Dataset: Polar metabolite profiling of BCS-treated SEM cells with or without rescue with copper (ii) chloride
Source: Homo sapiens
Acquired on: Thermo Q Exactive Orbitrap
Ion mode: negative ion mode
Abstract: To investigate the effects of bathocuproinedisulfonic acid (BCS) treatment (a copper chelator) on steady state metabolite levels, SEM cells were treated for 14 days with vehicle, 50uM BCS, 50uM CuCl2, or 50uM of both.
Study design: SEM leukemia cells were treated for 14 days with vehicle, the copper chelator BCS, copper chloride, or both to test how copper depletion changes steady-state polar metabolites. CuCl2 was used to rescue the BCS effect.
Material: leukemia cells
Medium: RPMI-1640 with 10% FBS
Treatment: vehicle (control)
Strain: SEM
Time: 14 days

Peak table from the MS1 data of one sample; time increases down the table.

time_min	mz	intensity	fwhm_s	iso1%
6.74	594.980	1.5e5	34	-
6.74	244.986	1.1e5	10	-
6.74	275.129	1.0e5	9	-
6.76	121.029	1.4e6	21	-
6.76	126.986	1.2e6	55	-
6.76	425.989	1.0e6	34	-
6.76	216.030	3.2e5	36	-
6.76	151.981	2.6e5	18	-
6.76	161.036	2.1e5	25	-
6.76	99.008	1.5e5	6	-
6.76	221.015	1.4e5	7	-
6.76	367.991	1.3e5	12	-
6.78	363.041	3.0e5	10	-
6.78	440.970	1.6e5	35	-
6.79	198.015	1.1e6	69	13
6.79	270.042	5.7e5	46	-
6.79	246.019	5.2e5	34	-
6.79	119.035	1.5e5	9	-
6.79	188.035	1.5e5	13	-
6.79	201.982	1.2e5	21	-
6.79	484.977	9.8e4	24	-
6.81	129.019	6.6e5	21	-
6.81	394.987	4.0e5	9	-
6.81	203.017	3.5e5	30	-
6.81	363.012	3.2e5	21	-
6.81	270.101	3.0e5	59	-
6.81	204.013	2.3e5	36	-
6.81	199.022	1.9e5	18	-
6.81	796.926	1.7e5	15	-
6.81	185.118	1.5e5	25	-
6.83	274.988	2.2e5	37	-
6.84	187.022	1.3e6	44	-
6.84	748.981	8.1e5	31	-
6.84	233.015	3.4e5	36	-
6.84	363.173	1.8e5	10	-
6.84	236.105	1.3e5	31	-
6.84	262.013	1.3e5	19	-
6.84	154.995	1.3e5	9	-
6.84	127.076	1.1e5	12	-
6.84	319.040	1.0e5	18	-
